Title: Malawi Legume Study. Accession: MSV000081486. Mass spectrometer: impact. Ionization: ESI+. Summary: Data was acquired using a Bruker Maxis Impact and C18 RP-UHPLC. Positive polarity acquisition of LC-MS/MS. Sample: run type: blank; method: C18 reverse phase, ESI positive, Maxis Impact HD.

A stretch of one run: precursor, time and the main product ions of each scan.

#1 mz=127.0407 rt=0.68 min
m/z	相対強度 %
84.9615	45.34
99.0444	5.81
102.9729	9.30
116.9689	5.58
120.9785	15.34
127.0388	100.00

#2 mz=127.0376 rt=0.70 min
m/z	相対強度 %
84.9616	43.26
97.9921	8.52
99.0450	4.03
102.9786	7.18
109.0308	4.48
127.0392	100.00

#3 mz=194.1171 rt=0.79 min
m/z	相対強度 %
99.0189	10.90
112.0289	11.52
126.1547	10.90
134.0093	7.48
135.0420	25.24
149.0093	7.79
156.9886	6.85
161.0326	4.98
167.0127	9.03
167.1298	8.10
167.9765	7.17
170.9708	7.17
190.9682	8.72
194.1148	100.00

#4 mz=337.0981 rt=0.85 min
m/z	相対強度 %
128.0538	4.75
141.1289	3.65
159.1220	4.56
186.8750	4.38
203.0559	3.28
205.0389	10.58
238.8527	3.28
238.9669	5.29
251.2346	2.92
265.0175	5.11
270.8488	4.75
286.9198	3.83
309.9050	5.29
313.2066	3.47
315.2112	3.65
318.9536	5.11
337.1026	100.00

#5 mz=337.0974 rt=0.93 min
m/z	相対強度 %
138.9813	3.48
149.0079	4.35
175.1446	6.74
177.0076	7.17
179.0154	4.35
195.0147	6.96
233.0230	6.96
233.9786	4.35
247.0965	6.96
256.8058	3.91
268.9460	3.48
276.9404	3.70
294.8801	6.96
296.0626	6.09
303.0544	3.48
312.9225	5.22
319.2599	5.65
331.2135	12.83
337.1013	100.00

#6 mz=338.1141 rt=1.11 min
m/z	相対強度 %
98.9896	52.03
150.0051	54.02
152.9979	50.00
166.9985	32.01
185.0585	50.00
195.0170	34.02
209.0311	36.01
214.8707	34.02
218.8695	40.01
235.0432	42.02
238.9192	50.00
247.9306	74.05
253.0934	42.02
257.0465	48.01
265.0201	46.02
270.8924	52.03
303.8893	62.02
313.9369	44.01
328.9053	32.01
331.2093	100.00
332.2202	86.03

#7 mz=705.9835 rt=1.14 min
m/z	相対強度 %
84.0848	5.99
279.8896	8.06
298.9429	6.92
315.3178	6.92
316.9772	5.99
364.9438	5.76
391.9250	6.45
417.7723	6.68
456.5464	6.68
477.4586	6.45
480.0315	10.83
565.3563	6.22
565.4663	7.84
565.5623	7.60
587.1648	6.45
602.0150	9.91
626.7856	7.14
636.2739	7.84
644.0109	100.00
645.0081	14.98
646.0490	10.14
705.9889	11.29

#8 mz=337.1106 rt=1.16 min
m/z	相対強度 %
101.0625	67.37
120.0160	61.24
153.1617	38.79
192.9995	55.11
205.0182	71.46
205.9041	40.84
265.0207	48.98
270.0279	40.84
285.0632	42.88
310.9968	46.93
313.2115	65.33
318.9360	44.89
331.2147	100.00

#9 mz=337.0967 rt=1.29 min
m/z	相対強度 %
151.0113	37.51
164.9859	35.41
169.0228	56.26
201.0090	33.34
234.9211	37.51
235.9444	41.67
253.0838	100.00
262.9750	54.16
262.9972	50.00
302.0158	37.51
326.8440	47.93
335.1012	39.57

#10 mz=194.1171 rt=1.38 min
m/z	相対強度 %
102.9761	6.46
105.0326	7.07
107.0538	8.31
112.9901	7.39
131.9521	9.54
132.9596	7.07
135.0119	10.77
135.0406	42.77
149.0100	9.84
151.0268	4.92
152.9465	6.46
157.1023	9.54
162.0017	6.46
170.9689	8.92
177.0011	5.85
188.9724	6.77
188.9892	8.00
194.1142	100.00

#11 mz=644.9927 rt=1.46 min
m/z	相対強度 %
263.9459	52.38
292.9079	52.38
316.3767	59.54
337.1055	57.17
369.2135	54.75
401.0801	57.17
401.4115	76.21
414.3738	59.54
432.0255	69.04
457.1425	52.38
471.3771	54.75
483.3738	54.75
486.5274	50.00
497.3821	100.00
516.3560	69.04
516.5349	73.83
519.0216	52.38
538.9637	54.75
542.9982	47.62
551.0822	50.00
578.1943	52.38
602.8279	61.92

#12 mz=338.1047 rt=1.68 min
m/z	相対強度 %
149.0076	53.10
184.0942	59.37
235.0081	59.37
237.0175	65.63
286.0215	62.47
286.9587	90.57
293.0068	62.47
296.9709	100.00
310.9103	62.47
322.8861	68.73
331.2132	68.73
336.2203	59.37

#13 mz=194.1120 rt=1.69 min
m/z	相対強度 %
101.0250	16.53
101.9467	31.39
112.0292	14.87
131.0039	22.30
135.0443	100.00
167.0213	54.51
170.9683	16.53
177.0080	22.30
178.9928	14.87

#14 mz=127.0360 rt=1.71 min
m/z	相対強度 %
84.0479	6.54
84.9622	63.92
86.9563	5.11
102.9716	20.17
109.0294	11.93
127.0386	100.00

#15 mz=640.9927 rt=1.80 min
m/z	相対強度 %
83.0247	52.80
303.8209	66.01
324.1007	47.16
329.0001	50.92
354.9897	49.04
362.0755	47.16
371.4204	49.04
371.8799	43.37
381.9850	43.37
389.8927	47.16
408.7822	54.68
426.0258	67.89
426.8669	52.80
463.1484	64.13
471.4047	58.49
493.8752	54.68
503.3604	52.80
511.9738	56.56
523.3827	49.04
555.1769	52.80
564.9438	58.49
602.0143	100.00

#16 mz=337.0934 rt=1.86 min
m/z	相対強度 %
84.9638	56.28
141.1161	100.00
158.9953	43.76
166.9111	77.12
179.0062	39.60
191.0156	33.34
209.0345	39.60
229.0517	47.92
239.9175	37.52
243.9154	41.68
262.9999	45.84
265.0582	33.34
276.9742	47.92
313.0576	39.60
314.9097	41.68
321.2274	68.76
326.9180	45.84
331.2122	70.88
335.2132	37.52

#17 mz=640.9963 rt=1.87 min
m/z	相対強度 %
149.0643	33.76
217.0116	32.47
220.9833	33.76
255.8942	29.86
273.9660	35.06
329.9934	29.86
331.9479	27.27
338.1110	48.05
400.0735	27.27
410.0531	48.05
424.8875	28.56
483.1542	28.56
487.1748	41.55
515.4137	28.56
517.6290	58.45
518.0005	41.55
527.8318	53.22
548.8431	44.17
579.3207	32.47
588.0518	33.76
602.0278	100.00
622.0453	35.06

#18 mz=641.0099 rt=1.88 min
m/z	相対強度 %
233.9434	66.67
244.9222	52.39
315.8374	57.16
338.4128	88.07
339.2315	57.16
363.9394	54.77
366.9444	61.90
408.8823	61.90
415.9781	69.05
418.9619	54.77
432.4048	59.51
437.9068	69.05
493.7349	100.00
532.0057	54.77
558.9931	78.60
563.4178	54.77
573.9364	57.16
580.5007	54.77
582.0082	90.46
620.9674	61.90
622.0687	57.16
641.0129	85.69

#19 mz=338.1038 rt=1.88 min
m/z	相対強度 %
136.9322	34.37
167.9848	34.37
181.1002	51.56
198.0747	43.74
229.0608	29.69
232.9717	60.93
249.0370	31.26
250.9462	40.63
263.0440	31.26
282.0575	40.63
297.9686	34.37
311.1901	45.30
312.9168	28.13
313.1313	35.93
323.9290	35.93
325.0599	31.26
331.2096	32.81
338.1061	100.00

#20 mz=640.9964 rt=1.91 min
m/z	相対強度 %
182.8524	75.64
185.0291	68.30
287.0802	61.01
304.8747	56.10
305.1494	63.44
339.2226	68.30
388.4706	78.07
397.0829	73.21
399.1974	53.67
403.9174	58.58
404.8724	80.50
441.1145	56.10
442.3655	61.01
444.9937	51.24
463.9950	56.10
476.8848	56.10
479.1320	51.24
500.9164	85.41
506.9586	53.67
531.4949	53.67
602.0227	100.00
603.0224	56.10

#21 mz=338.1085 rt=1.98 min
m/z	相対強度 %
93.0328	12.06
169.0160	10.55
180.9402	9.55
190.9690	12.56
195.0216	9.05
199.8464	9.55
201.0023	11.05
207.9305	13.07
216.1023	8.55
220.9623	9.05
231.8593	12.06
235.9404	9.55
247.0447	9.55
260.0031	11.05
261.0114	12.06
271.0341	9.55
272.0746	21.61
287.0135	8.55
293.9977	10.55
305.0105	11.05
328.0777	9.55
338.1067	100.00

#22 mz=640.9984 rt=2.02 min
m/z	相対強度 %
186.9368	39.36
211.0492	37.70
263.0848	37.70
291.9480	49.17
302.9989	45.90
340.9477	37.70
363.8572	50.83
366.3086	37.70
371.0837	42.63
385.7708	45.90
406.4712	37.70
408.8918	40.99
408.9809	42.63
413.3678	49.17
415.1935	37.70
418.1193	40.99
438.0303	47.53
461.9815	44.26
496.4813	54.10
516.3937	54.10
602.0251	100.00
640.9964	70.51

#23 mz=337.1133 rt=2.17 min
m/z	相対強度 %
107.0825	45.63
149.0115	29.83
162.9908	43.88
203.0100	49.13
247.0467	33.35
252.8266	28.08
264.9510	82.51
266.0220	43.88
269.8838	42.13
276.9602	31.58
304.2729	100.00
313.1941	35.10
319.0632	29.83
329.0007	29.83
333.2542	33.35
334.0444	36.84
334.8238	35.10

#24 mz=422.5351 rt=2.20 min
m/z	相対強度 %
86.9802	33.33
131.0008	64.11
134.9428	38.45
145.0475	34.62
149.0108	100.00
180.9905	33.33
188.9703	41.02
208.9656	32.06
227.9464	26.93
229.0771	35.89
248.9077	29.49
249.9865	29.49
298.9125	32.06
312.9177	29.49
329.9752	29.49
331.2077	80.76
376.6624	33.33
377.0136	55.13
386.0123	39.75
394.9491	47.44
409.8523	44.87
412.0202	35.89

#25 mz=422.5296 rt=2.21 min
m/z	相対強度 %
140.0646	66.02
149.0090	56.59
164.9994	47.17
167.0214	90.58
184.9882	49.05
188.9994	49.05
209.9703	45.29
221.9943	62.26
264.9992	60.40
267.2029	62.26
282.9061	45.29
309.8769	92.43
310.9109	54.74
313.1940	47.17
327.9504	54.74
331.2136	94.34
332.2170	100.00
362.0223	67.92
376.4389	54.74
377.0275	86.82
385.1529	50.93
397.0112	60.40

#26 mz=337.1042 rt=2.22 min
m/z	相対強度 %
81.0719	6.97
97.0652	4.29
130.9999	6.70
149.0091	8.04
196.9908	9.65
199.9486	7.24
199.9916	5.90
218.8913	7.24
228.8931	6.70
231.1455	4.56
259.1091	9.92
262.9997	5.36
269.0180	10.72
272.9631	5.36
275.0571	8.04
284.2458	8.31
292.8860	4.56
293.3553	5.36
307.1917	8.58
311.1925	9.11
319.2814	6.17
337.1003	100.00

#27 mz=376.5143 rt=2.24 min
m/z	相対強度 %
75.0450	28.86
89.0615	23.07
98.9758	23.07
131.0022	25.00
149.0118	100.00
149.0593	43.26
151.0083	22.12
175.0311	25.00
196.0316	40.38
231.0487	39.43
245.9242	27.88
272.0367	30.76
273.0065	24.04
290.9090	22.12
299.9502	39.43
301.0596	32.69
302.0320	24.04
305.1635	26.93
329.9624	48.07
331.2133	51.90
373.9677	22.12
374.2142	27.88

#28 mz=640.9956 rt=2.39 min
m/z	相対強度 %
195.9116	47.05
204.9819	47.05
251.9251	100.00
272.9364	60.78
274.9422	45.09
282.9812	50.96
292.9016	45.09
308.8566	49.01
381.2285	50.96
387.8735	62.73
416.0374	49.01
428.0138	72.55
459.4652	64.69
503.2333	49.01
514.5701	43.14
517.3824	72.55
541.9512	56.86
542.0182	41.18
549.8823	66.65
558.4556	47.05
602.0316	64.69
622.0203	54.91

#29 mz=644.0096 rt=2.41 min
m/z	相対強度 %
228.9903	2.68
232.9900	3.49
255.8884	2.91
273.3257	3.96
276.8177	2.79
293.9408	3.14
320.0373	2.79
328.3461	3.84
387.8268	3.14
388.9738	3.26
429.8073	3.03
441.0480	3.26
456.8832	3.73
457.5385	4.07
479.6661	2.91
490.0007	4.89
491.1191	3.73
540.8868	4.43
549.3464	3.38
602.0167	3.38
641.0173	13.04
644.0108	100.00

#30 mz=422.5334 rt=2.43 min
m/z	相対強度 %
149.0110	78.81
158.8840	28.25
198.9784	29.42
202.0253	32.93
226.9864	34.11
262.9277	38.82
271.9238	28.25
274.0603	30.59
275.0843	34.11
289.1034	37.65
305.0694	25.88
305.1357	29.42
307.0030	38.82
331.2124	100.00
339.0110	27.05
355.2220	34.11
367.0232	35.30
376.7113	27.05
377.0237	45.87
377.9590	32.93
381.0861	30.59
384.0177	28.25

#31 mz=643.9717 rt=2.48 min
m/z	相対強度 %
136.9160	40.34
223.0555	61.32
264.9946	40.34
281.1053	43.56
326.8221	40.34
377.1392	50.00
405.0143	43.56
454.3941	61.32
455.9835	53.24
465.4916	41.95
470.5214	45.17
496.6923	40.34
498.4211	51.61
555.4781	40.34
558.0403	51.61
558.6298	59.68
559.0961	64.54
583.9868	43.56
602.0256	100.00
640.4305	45.17
641.0008	93.56
641.5128	62.90

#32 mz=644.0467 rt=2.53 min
m/z	相対強度 %
346.2989	37.49
354.9855	28.42
357.0150	34.09
374.0777	35.23
399.0216	35.23
411.9085	29.54
419.8271	30.68
437.9411	46.59
457.4674	35.23
468.4683	38.64
495.0125	37.49
499.9922	32.94
504.9419	37.49
525.1718	30.68
557.1399	31.83
576.3843	39.78
582.0200	34.09
583.6367	37.49
602.0279	45.45
622.0299	96.59
641.0146	100.00
641.5001	56.84

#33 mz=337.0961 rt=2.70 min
m/z	相対強度 %
149.0070	53.12
158.9198	93.76
184.0276	65.61
205.0367	78.09
219.0570	81.21
227.1289	87.52
245.0597	62.48
250.9404	65.61
260.9670	81.21
263.0825	68.73
264.0065	84.33
292.0715	90.64
293.8859	74.97
312.9437	59.36
313.1978	100.00
331.1321	62.48
331.2142	74.97
335.1834	56.24

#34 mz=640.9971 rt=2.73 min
m/z	相対強度 %
233.0208	29.88
279.1247	28.74
284.9600	28.74
321.2003	28.74
347.8206	42.53
376.8747	31.03
389.0810	29.88
410.8695	34.47
440.9919	28.74
452.1001	31.03
460.9797	31.03
487.0396	41.38
503.4189	29.88
505.9278	28.74
532.0986	34.47
538.5499	29.88
553.4026	33.33
568.8665	36.79
570.9285	29.88
582.0934	58.64
602.0287	100.00
641.0031	74.71

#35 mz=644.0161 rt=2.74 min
m/z	相対強度 %
264.9839	8.01
270.9412	10.98
312.1197	8.91
342.1056	10.39
347.9273	11.27
361.8931	8.01
382.1041	9.50
413.7675	8.91
434.1893	14.25
443.0432	10.39
449.9803	9.20
499.5749	8.01
510.8063	7.71
515.5795	8.31
534.3820	8.01
542.3623	9.20
548.9039	8.91
550.9492	8.01
622.0345	8.91
640.7371	11.57
641.0078	7.71
644.0139	100.00

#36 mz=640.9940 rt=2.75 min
m/z	相対強度 %
204.9704	54.45
245.9194	48.54
260.0025	36.78
294.1758	47.06
300.9826	58.82
312.8571	38.24
313.2056	41.18
364.9683	39.72
395.9269	41.18
435.1736	51.48
455.9957	61.79
459.9827	44.12
468.1717	39.72
469.9796	44.12
487.4932	41.18
496.8526	73.55
521.2924	70.59
538.0121	38.24
572.8188	38.24
574.1750	35.29
602.0211	100.00
603.0263	45.60

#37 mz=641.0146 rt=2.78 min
m/z	相対強度 %
203.9828	49.02
269.9293	43.14
274.9153	72.56
360.8985	52.93
362.9199	54.88
387.2324	41.19
403.8631	41.19
412.8372	47.07
415.3803	58.84
417.7491	78.42
441.5099	80.37
441.9981	43.14
443.3127	58.84
450.9749	45.09
458.0760	82.37
466.9980	47.07
473.4797	54.88
506.4938	54.88
554.2921	66.65
588.9551	58.84
602.0059	100.00
637.9747	50.98

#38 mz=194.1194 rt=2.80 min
m/z	相対強度 %
101.9893	6.88
107.0457	5.23
109.1063	9.92
109.9534	5.79
131.0006	4.96
135.0478	19.01
141.9784	5.79
165.0214	8.54
167.0218	5.79
169.9712	5.23
170.9570	6.61
171.9207	4.96
189.9480	5.51
194.1157	100.00

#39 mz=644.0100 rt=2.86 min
m/z	相対強度 %
243.9778	5.24
285.0112	4.58
316.3790	4.06
337.8376	3.27
339.2137	2.75
407.8882	2.62
413.8737	3.01
431.2025	3.01
466.1744	3.80
491.9565	3.40
520.0102	3.01
529.0376	2.88
530.0028	2.75
546.2284	3.80
547.8345	3.27
566.5030	3.27
584.1939	2.88
585.0710	2.75
599.1377	2.75
622.0280	5.24
641.0085	14.14
644.0110	100.00

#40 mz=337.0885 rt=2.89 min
m/z	相対強度 %
162.0504	45.85
169.0185	43.76
175.9073	50.00
189.2000	47.93
192.9650	41.69
195.1260	52.09
201.0190	54.18
203.1108	54.18
204.9777	50.00
232.9642	66.67
237.0782	47.93
243.1068	41.69
260.8520	85.42
261.8545	43.76
288.9599	45.85
302.0308	62.54
309.1222	58.36
313.1994	100.00
314.1259	47.93
325.6885	43.76
332.9444	62.54
335.2546	62.54

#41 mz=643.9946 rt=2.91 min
m/z	相対強度 %
133.0267	34.93
213.9761	44.45
252.9636	52.40
255.1396	38.09
266.0680	42.86
304.9348	50.78
310.8952	42.86
337.0220	36.50
380.3560	47.63
408.9789	44.45
430.9005	46.04
483.0040	41.27
497.0517	39.68
502.4697	49.22
534.4174	69.86
541.1320	44.45
548.0130	44.45
562.0210	39.68
565.1592	36.50
598.5695	46.04
623.0406	46.04
641.0082	100.00

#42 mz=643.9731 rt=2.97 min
m/z	相対強度 %
275.1479	59.10
312.9364	56.83
314.9413	56.83
333.9470	65.93
362.9384	56.83
363.9638	59.10
369.1816	79.53
406.2528	59.10
449.9737	59.10
481.8830	81.87
490.8318	63.67
491.0936	88.67
496.9867	63.67
512.6607	56.83
519.5742	65.93
523.7056	77.27
542.0207	63.67
600.8798	59.10
601.9281	79.53
617.9523	70.47
622.9916	70.47
641.0077	100.00

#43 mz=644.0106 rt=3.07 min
m/z	相対強度 %
221.0728	10.66
239.9422	7.78
317.0141	9.22
361.1467	7.50
371.8412	8.94
417.9739	8.36
421.1226	8.07
452.3311	8.36
456.0993	7.78
485.8615	13.26
489.4736	9.80
497.0202	10.38
528.0837	8.07
542.8014	10.95
557.5548	8.07
589.5008	7.78
589.9505	7.78
597.4445	7.78
602.0322	10.09
638.1230	7.78
641.0026	19.89
644.0125	100.00

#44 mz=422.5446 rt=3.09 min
m/z	相対強度 %
110.8481	56.59
149.0103	28.96
156.8976	31.57
167.0206	40.80
244.9554	34.20
267.9466	43.43
309.9174	43.43
321.0173	36.84
331.2074	100.00
336.3951	31.57
347.0814	38.16
352.9533	34.20
355.0262	30.27
355.9899	50.00
361.8383	38.16
377.9271	31.57
378.0166	30.27
383.0381	44.73
385.2406	47.36
409.4765	38.16
412.1321	30.27
413.4878	38.16

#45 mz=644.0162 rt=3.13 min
m/z	相対強度 %
187.0296	8.81
207.9938	9.37
229.9142	7.44
242.0284	8.26
266.1441	7.71
294.9395	7.44
355.9711	7.44
397.0471	7.71
415.2381	7.17
429.8687	7.17
434.8965	6.61
499.8977	8.81
502.9230	8.81
508.9103	7.17
529.3519	6.34
529.9079	8.26
553.6904	8.26
561.0210	7.17
622.0306	10.19
625.0895	6.61
637.8988	6.88
644.0127	100.00

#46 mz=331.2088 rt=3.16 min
m/z	相対強度 %
113.0252	8.33
131.0013	7.67
140.0670	15.66
149.0578	11.66
190.0379	8.00
195.0300	8.67
201.9292	9.67
214.1311	10.00
215.0010	11.00
227.0075	9.33
233.0347	10.67
248.1148	12.00
255.9268	7.33
257.1319	7.67
260.9296	9.33
273.0248	8.00
284.0334	9.67
288.0275	11.33
316.9996	13.33
319.3751	12.00
329.1981	33.33
331.2091	100.00

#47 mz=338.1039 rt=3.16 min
m/z	相対強度 %
114.9518	15.48
136.0419	14.29
158.9988	14.29
170.9936	14.29
206.0259	14.29
219.0411	12.50
219.8657	13.10
225.9304	21.43
232.9308	14.29
242.9509	13.10
248.0202	16.08
256.9448	16.08
265.0206	23.22
271.0012	20.24
278.9697	13.10
280.1034	15.48
293.1211	20.85
308.0033	16.67
308.9735	21.43
319.7665	17.27
336.0861	15.48
338.1044	100.00

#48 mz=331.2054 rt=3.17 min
m/z	相対強度 %
152.9728	4.19
233.0702	5.08
249.0389	5.96
250.0915	6.62
256.8260	6.18
256.9544	5.74
258.0424	5.08
261.9775	6.62
263.1008	4.42
264.1152	6.40
264.9578	6.40
267.0049	4.86
280.9202	4.42
288.9626	5.08
290.9616	6.40
306.0176	5.30
307.0182	7.73
311.0660	4.86
314.0756	5.52
314.7508	5.96
329.1931	7.51
331.2060	100.00

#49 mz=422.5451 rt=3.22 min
m/z	相対強度 %
122.0233	43.33
149.0143	39.99
167.0165	56.69
179.0121	41.67
197.0157	45.00
204.8975	64.99
219.0105	46.66
249.9722	46.66
264.9026	43.33
269.9360	46.66
291.9475	51.66
313.2025	100.00
331.2078	98.34
332.0571	50.00
332.2014	39.99
355.2027	45.00
386.0195	73.34
390.4702	54.98
397.0847	60.01
402.9011	43.33
407.9268	45.00
415.2655	45.00

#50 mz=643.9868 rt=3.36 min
m/z	相対強度 %
160.9572	26.60
223.0419	30.86
245.0729	31.91
305.9080	31.91
331.0248	27.66
337.1099	34.06
381.8546	29.80
413.1105	34.06
451.9409	38.29
474.0215	37.23
482.9883	29.80
493.0174	26.60
497.9112	29.80
504.9329	28.71
511.1006	37.23
516.8300	29.80
561.2930	31.91
567.8381	29.80
600.8978	28.71
603.0235	29.80
636.8186	27.66
641.0071	100.00

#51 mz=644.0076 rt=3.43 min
m/z	相対強度 %
206.9659	5.14
305.9336	7.15
348.9518	4.77
366.4021	6.05
384.0804	5.87
427.4049	4.77
430.4256	4.77
460.5014	5.32
460.9544	5.32
468.2505	4.77
468.8214	5.51
475.3702	4.77
517.5438	5.14
519.9981	5.32
574.8871	6.42
580.9531	5.51
600.6567	5.51
602.0064	12.66
620.1008	5.69
622.0256	10.09
624.5201	6.05
644.0088	100.00

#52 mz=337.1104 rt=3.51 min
m/z	相対強度 %
74.9337	59.38
131.0022	71.83
132.9276	90.59
177.0130	81.25
192.8851	56.23
210.9420	81.25
218.9892	87.47
223.0192	96.89
229.1922	71.83
251.1338	78.13
257.0448	68.75
263.0040	62.49
286.1357	71.83
286.9756	71.83
289.0082	81.25
290.0775	68.75
304.9925	90.59
311.0962	87.47
312.8979	59.38
314.9132	71.83
331.2134	75.02
335.1685	100.00

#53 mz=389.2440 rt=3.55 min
m/z	相対強度 %
133.0993	6.89
149.0070	8.89
195.0214	4.44
203.0570	4.44
213.0570	4.22
220.9701	6.22
224.9868	6.00
225.1496	7.33
229.9295	5.11
260.1248	6.00
299.7364	4.67
303.1457	4.67
321.9147	6.89
325.3312	5.33
332.0987	6.00
337.2002	4.44
349.0122	6.45
350.9775	5.11
365.9220	4.44
365.9682	8.00
387.2316	4.67
389.2486	100.00

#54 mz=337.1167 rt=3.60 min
m/z	相対強度 %
127.1455	29.41
138.1361	25.00
155.9586	38.24
161.0064	29.41
192.0158	33.83
211.0074	23.52
219.0148	36.76
229.0743	38.24
231.8572	38.24
245.0633	25.00
250.9013	32.35
262.8173	27.93
273.9725	51.45
284.9987	42.62
285.0587	38.24
287.1198	50.00
292.9551	50.00
297.1699	52.93
318.9089	50.00
319.1360	27.93
331.2107	100.00
335.1339	36.76

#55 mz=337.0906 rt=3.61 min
m/z	相対強度 %
125.0881	52.53
150.0084	49.14
151.0992	54.24
167.0245	45.76
169.1855	50.86
194.0059	50.86
194.9936	45.76
204.9866	47.43
215.9544	52.53
216.9117	52.53
245.0005	54.24
248.9716	59.29
264.0262	57.62
289.2140	44.05
294.9101	66.10
296.0716	49.14
302.0058	67.77
308.0419	47.43
308.2343	76.24
313.2029	47.43
331.2172	100.00
332.2121	45.76

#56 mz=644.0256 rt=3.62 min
m/z	相対強度 %
99.9893	29.76
103.0397	30.95
136.9236	42.85
147.0486	38.10
246.9559	35.71
308.0489	38.10
322.9082	29.76
392.8521	33.34
396.8828	32.13
418.4359	30.95
454.7562	29.76
490.9521	44.03
499.0710	32.13
511.2977	33.34
540.0089	51.19
542.9044	57.15
566.9947	32.13
574.6278	39.29
597.0344	42.85
622.0322	41.66
641.0089	100.00
641.5098	30.95

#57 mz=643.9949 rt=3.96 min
m/z	相対強度 %
131.0274	4.28
224.9695	5.45
260.9317	4.09
317.0205	4.09
334.0176	5.25
378.0502	4.09
401.7149	5.06
409.3684	4.28
412.9482	4.09
428.7844	4.28
428.9391	4.28
463.3784	4.47
491.2612	5.45
491.9100	4.67
507.9985	6.62
516.9833	5.64
517.3260	5.25
576.1269	9.53
599.9760	4.86
611.7803	5.64
622.0334	11.48
644.0038	100.00

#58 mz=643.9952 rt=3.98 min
m/z	相対強度 %
99.0433	61.34
150.8952	70.42
169.9808	65.88
196.0209	70.42
201.0191	59.08
236.9453	77.23
252.9309	70.42
290.9643	72.69
307.9771	86.30
329.1786	100.00
437.9328	74.96
438.9785	70.42
442.1496	61.34
447.1967	79.54
478.9857	72.69
515.5831	70.42
524.5683	70.42
541.0162	84.08
573.9253	68.15
611.2752	90.84
614.9996	72.69
641.9269	84.08

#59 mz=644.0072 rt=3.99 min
m/z	相対強度 %
101.9823	56.49
176.0763	65.21
182.0807	54.33
185.1509	69.54
196.9052	54.33
277.0072	50.00
305.9175	71.70
310.8556	65.21
337.1991	50.00
367.1456	52.16
414.9530	58.66
420.3302	54.33
425.0927	76.08
431.9964	63.04
438.2189	65.21
439.9112	67.37
467.2007	52.16
499.9805	58.66
546.9526	100.00
563.9563	52.16
590.8459	65.21
602.9872	91.29

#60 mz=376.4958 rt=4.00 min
m/z	相対強度 %
117.9993	31.32
131.0017	47.00
149.0111	56.64
151.0231	32.52
151.9402	28.91
167.0206	100.00
177.0133	27.71
185.0299	56.64
206.9742	30.13
231.1448	33.74
268.3231	40.97
271.9303	31.32
291.0464	28.91
313.2055	31.32
315.9441	31.32
326.0158	30.13
329.9061	31.32
330.9361	32.52
331.1516	33.74
331.2140	56.64
336.1567	27.71
351.8880	55.42

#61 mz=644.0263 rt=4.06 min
m/z	相対強度 %
148.8995	59.08
183.9277	65.90
205.0356	61.33
211.9321	59.08
285.0616	63.62
285.8962	72.70
286.2453	63.62
286.9956	56.79
301.1294	56.79
312.8401	59.08
362.9351	68.19
389.7398	100.00
434.9147	59.08
468.6716	59.08
483.4717	59.08
507.0325	68.19
510.9719	68.19
512.4358	56.79
579.5255	59.08
580.4884	56.79
610.0234	61.33
622.0366	72.70

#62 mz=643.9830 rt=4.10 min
m/z	相対強度 %
207.0522	47.45
208.8470	44.07
245.9264	49.14
257.9511	54.22
258.7561	54.22
289.9970	45.76
328.0203	50.83
341.1657	47.45
368.7854	44.07
380.2546	50.83
381.8642	54.22
417.1143	52.55
429.1503	44.07
455.3396	44.07
500.5867	54.22
537.0122	49.14
549.9218	49.14
560.9818	50.83
602.0092	100.00
607.3862	49.14
611.6173	47.45
641.7256	79.66

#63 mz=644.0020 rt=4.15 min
m/z	相対強度 %
125.0249	7.76
151.9780	7.17
162.9185	9.85
169.0211	7.76
210.8737	7.76
236.9456	8.95
245.1369	7.76
314.0805	7.46
314.9971	10.15
331.0230	7.46
343.0128	10.45
364.4365	8.95
435.3650	8.06
448.5107	8.06
465.9486	10.15
468.2904	12.54
479.8285	8.36
493.1373	7.46
603.9076	7.76
609.0693	7.46
635.1551	12.84
644.0081	100.00
